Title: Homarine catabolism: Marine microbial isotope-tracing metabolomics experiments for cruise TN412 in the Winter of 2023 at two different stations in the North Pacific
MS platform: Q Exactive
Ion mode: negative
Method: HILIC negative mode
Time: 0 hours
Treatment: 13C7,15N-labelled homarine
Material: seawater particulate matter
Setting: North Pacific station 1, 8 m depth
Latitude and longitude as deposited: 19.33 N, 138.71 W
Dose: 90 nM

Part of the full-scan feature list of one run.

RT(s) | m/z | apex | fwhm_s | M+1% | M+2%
513 | 204.913 | 4.4e4 | 23 | - | -
514 | 114.935 | 4.2e4 | 15 | - | -
517 | 139.016 | 1.6e5 | 11 | - | -
517 | 114.935 | 3.5e4 | 8 | - | -
517 | 194.940 | 3.2e4 | 11 | - | -
518 | 109.005 | 4.5e4 | 12 | - | -
518 | 167.053 | 3.0e4 | 7 | - | -
519 | 61.027 | 7.5e4 | 19 | - | -
520 | 171.138 | 4.3e4 | 7 | - | -
521 | 214.081 | 1.1e5 | 6 | - | -
521 | 96.959 | 1.0e5 | 5 | - | -
521 | 114.019 | 2.8e4 | 10 | - | -
522 | 86.024 | 5.8e4 | 26 | - | -
522 | 334.897 | 4.7e4 | 38 | - | -
522 | 96.008 | 3.9e4 | 24 | - | -
522 | 77.968 | 3.5e4 | 10 | - | -
523 | 61.017 | 6.8e4 | 9 | - | -
524 | 79.956 | 6.4e4 | 27 | - | -
524 | 111.019 | 3.0e4 | 25 | - | -
524 | 140.071 | 2.8e4 | 10 | - | -
525 | 188.092 | 2.8e4 | 8 | - | -
526 | 168.049 | 1.2e5 | 193 | - | -
527 | 173.957 | 4.5e4 | 13 | - | -
527 | 221.154 | 3.1e4 | 12 | - | -
528 | 112.985 | 4.2e4 | 25 | - | -
528 | 202.034 | 3.8e4 | 11 | - | -
528 | 123.766 | 3.0e4 | 54 | - | -
529 | 109.941 | 2.8e4 | 12 | - | -
530 | 180.052 | 2.3e5 | 12 | - | -
530 | 150.962 | 3.3e4 | 28 | - | -
531 | 377.983 | 6.3e4 | 27 | - | -
531 | 294.904 | 5.8e4 | 48 | - | -
531 | 61.027 | 6.2e4 | 28 | - | -
531 | 199.170 | 3.5e4 | 33 | - | -
531 | 129.055 | 2.8e4 | 7 | - | -
532 | 146.045 | 7.2e4 | 11 | - | -
532 | 293.176 | 3.9e4 | 37 | - | -
532 | 184.938 | 3.7e4 | 12 | - | -
532 | 226.936 | 3.4e4 | 14 | - | -
532 | 171.138 | 2.9e4 | 5 | - | -
532 | 95.024 | 2.7e4 | 7 | - | -
533 | 216.934 | 3.8e4 | 8 | - | -
533 | 99.019 | 3.2e4 | 24 | - | -
534 | 107.035 | 1.8e5 | 6 | - | -
534 | 132.056 | 1.5e5 | 5 | - | -
534 | 109.040 | 1.4e5 | 7 | - | -
534 | 91.029 | 1.1e5 | 6 | - | -
534 | 105.045 | 7.3e4 | 5 | - | -
534 | 145.051 | 5.6e4 | 5 | - | -
534 | 121.051 | 5.3e4 | 6 | - | -
534 | 82.040 | 4.8e4 | 11 | - | -
534 | 114.935 | 4.7e4 | 19 | - | -
534 | 171.067 | 4.5e4 | 5 | - | -
534 | 123.055 | 4.5e4 | 16 | - | -
534 | 377.142 | 2.6e4 | 12 | - | -
535 | 355.099 | 4.4e4 | 45 | - | -
535 | 82.029 | 3.9e4 | 8 | - | -
535 | 239.113 | 2.6e4 | 9 | - | -
536 | 65.013 | 9.0e4 | 22 | - | -
536 | 68.013 | 5.0e4 | 16 | - | -
537 | 101.980 | 4.0e4 | 4 | - | -
538 | 95.979 | 1.5e5 | 210 | - | -
538 | 61.017 | 7.1e4 | 6 | - | -
538 | 117.928 | 5.4e4 | 40 | - | -
538 | 144.975 | 4.8e4 | 42 | - | -
539 | 77.968 | 3.8e4 | 14 | - | -
540 | 109.005 | 3.8e4 | 5 | - | -
541 | 133.015 | 5.5e4 | 9 | - | -
542 | 107.035 | 1.7e5 | 8 | - | -
542 | 172.023 | 1.7e5 | 11 | - | -
542 | 120.056 | 5.6e4 | 7 | - | -
542 | 123.901 | 4.6e4 | 65 | - | -
542 | 151.039 | 4.3e4 | 42 | - | -
542 | 211.278 | 3.8e4 | 21 | - | -
543 | 105.045 | 4.5e4 | 7 | - | -
543 | 157.012 | 3.4e4 | 14 | - | -
544 | 212.017 | 7.7e4 | 19 | - | -
544 | 157.051 | 3.5e4 | 19 | - | -
544 | 277.989 | 3.4e4 | 10 | - | -
544 | 117.018 | 2.0e4 | 6 | - | -
544 | 334.897 | 4.1e4 | 16 | - | -
544 | 82.040 | 4.1e4 | 6 | - | -
546 | 300.980 | 3.0e4 | 9 | - | -
547 | 106.980 | 2.4e4 | 7 | - | -
548 | 61.115 | 1.9e5 | 23 | - | -
548 | 144.975 | 5.1e4 | 18 | - | -
548 | 148.112 | 3.4e4 | 45 | - | -
548 | 114.935 | 3.3e4 | 8 | - | -
549 | 124.990 | 2.2e4 | 5 | - | -
550 | 61.027 | 7.8e4 | 24 | - | -
550 | 61.009 | 3.5e4 | 11 | - | -
551 | 78.966 | 2.9e4 | 18 | - | -
552 | 238.127 | 2.7e4 | 10 | - | -
553 | 72.992 | 4.9e4 | 50 | - | -
553 | 82.960 | 3.0e4 | 8 | - | -
554 | 164.035 | 2.4e4 | 7 | - | -
555 | 154.947 | 1.8e5 | 52 | - | -
555 | 212.132 | 3.7e4 | 16 | - | -
555 | 377.143 | 3.4e4 | 22 | - | -
555 | 206.046 | 1.2e5 | 94 | - | -
555 | 101.980 | 3.9e4 | 22 | - | -
555 | 226.935 | 2.7e4 | 18 | - | -
556 | 95.975 | 7.2e4 | 50 | - | -
556 | 96.969 | 5.1e4 | 53 | - | -
556 | 194.939 | 5.1e4 | 22 | - | -
556 | 143.071 | 3.5e4 | 7 | - | -
556 | 216.934 | 3.3e4 | 12 | - | -
557 | 162.959 | 1.9e5 | 114 | - | -
557 | 194.906 | 7.6e4 | 62 | - | -
557 | 222.915 | 5.4e4 | 68 | - | -
557 | 161.045 | 5.2e4 | 6 | - | -
557 | 137.035 | 4.7e4 | 13 | - | -
557 | 173.957 | 4.6e4 | 36 | - | -
557 | 154.087 | 2.0e4 | 9 | - | -
558 | 253.093 | 1.6e5 | 10 | - | -
558 | 87.008 | 5.2e4 | 103 | - | -
558 | 61.011 | 3.8e4 | 6 | - | -
558 | 110.969 | 3.2e4 | 14 | - | -
559 | 272.019 | 8.9e4 | 84 | - | -
559 | 275.075 | 3.6e4 | 12 | - | -
561 | 122.967 | 1.5e5 | 174 | - | -
561 | 406.902 | 3.8e4 | 9 | - | -
561 | 123.901 | 3.4e4 | 12 | - | -
561 | 99.019 | 3.1e4 | 7 | - | -
562 | 171.138 | 4.1e4 | 20 | - | -
562 | 283.630 | 3.9e4 | 33 | - | -
562 | 116.071 | 3.8e4 | 11 | - | -
562 | 96.984 | 3.1e4 | 13 | - | -
563 | 96.976 | 1.1e5 | 63 | - | -
563 | 146.045 | 4.8e4 | 15 | - | -
563 | 112.985 | 3.7e4 | 13 | - | -
564 | 170.996 | 1.2e5 | 69 | - | -
564 | 334.897 | 3.5e4 | 6 | - | -
564 | 216.934 | 2.8e4 | 6 | - | -
565 | 134.972 | 3.6e4 | 17 | - | -
565 | 199.170 | 3.3e4 | 17 | - | -
566 | 293.176 | 3.1e4 | 14 | - | -
567 | 151.025 | 1.3e5 | 8 | - | -
568 | 156.942 | 7.0e4 | 43 | - | -
568 | 163.896 | 9.1e4 | 6 | - | -
569 | 165.894 | 1.0e5 | 6 | - | -
569 | 129.055 | 4.1e4 | 24 | - | -
570 | 164.899 | 4.6e4 | 8 | - | -
570 | 133.032 | 3.2e4 | 6 | - | -
571 | 267.963 | 6.9e4 | 7 | - | -
572 | 118.910 | 8.2e4 | 16 | - | -
573 | 304.680 | 4.8e4 | 5 | - | -
574 | 356.876 | 1.3e5 | 6 | - | -
574 | 181.842 | 5.9e4 | 9 | - | -
575 | 141.001 | 9.1e4 | 128 | - | -
576 | 101.023 | 5.3e4 | 48 | - | -
576 | 167.851 | 4.5e4 | 5 | - | -
578 | 117.091 | 7.6e4 | 15 | - | -
578 | 393.913 | 7.5e4 | 10 | - | -
579 | 61.998 | 1.3e5 | 35 | - | -
579 | 61.017 | 7.7e4 | 9 | - | -
579 | 390.822 | 6.0e4 | 12 | - | -
579 | 267.920 | 1.5e5 | 14 | - | -
579 | 61.027 | 1.1e5 | 12 | - | -
579 | 63.999 | 9.2e4 | 51 | - | -
579 | 207.899 | 6.6e4 | 7 | - | -
579 | 123.766 | 5.1e4 | 7 | - | -
580 | 290.007 | 1.7e5 | 31 | - | -
580 | 263.924 | 1.1e5 | 16 | - | -
581 | 146.024 | 4.2e4 | 9 | - | -
582 | 179.867 | 1.3e5 | 12 | - | -
582 | 274.823 | 1.3e5 | 15 | - | -
582 | 98.024 | 8.0e4 | 47 | - | -
582 | 278.716 | 8.0e4 | 9 | - | -
583 | 177.869 | 2.3e5 | 15 | - | -
583 | 91.021 | 2.1e5 | 203 | - | -
583 | 101.060 | 1.5e5 | 54 | - | -
583 | 61.003 | 1.3e5 | 14 | - | -
583 | 129.091 | 8.1e4 | 56 | - | -
583 | 89.023 | 7.9e4 | 22 | - | -
583 | 226.934 | 6.0e4 | 21 | - | -
584 | 265.922 | 1.8e5 | 14 | - | -
584 | 376.867 | 9.8e4 | 16 | - | -
584 | 179.844 | 9.4e4 | 12 | - | -
584 | 94.992 | 9.3e4 | 60 | - | -
584 | 84.008 | 8.3e4 | 38 | - | -
584 | 380.727 | 5.2e4 | 8 | - | -
584 | 303.681 | 5.0e4 | 14 | - | -
585 | 175.871 | 1.3e5 | 16 | - | -
585 | 371.775 | 7.1e4 | 13 | - | -
585 | 358.856 | 5.9e4 | 12 | - | -
586 | 205.901 | 1.1e5 | 23 | - | -
586 | 276.821 | 1.1e5 | 13 | - | -
586 | 374.869 | 7.0e4 | 18 | - | -
587 | 264.737 | 1.2e5 | 19 | - | -
587 | 61.036 | 1.1e5 | 35 | - | -
587 | 373.773 | 1.0e5 | 14 | - | -
587 | 61.004 | 8.9e4 | 12 | - | -
587 | 80.902 | 7.4e4 | 21 | - | -
587 | 203.903 | 6.6e4 | 20 | - | -
587 | 260.741 | 4.8e4 | 7 | - | -
588 | 61.998 | 1.1e5 | 51 | - | -
588 | 262.739 | 1.1e5 | 18 | - | -
588 | 375.771 | 6.8e4 | 8 | - | -
589 | 61.027 | 9.9e4 | 9 | - | -
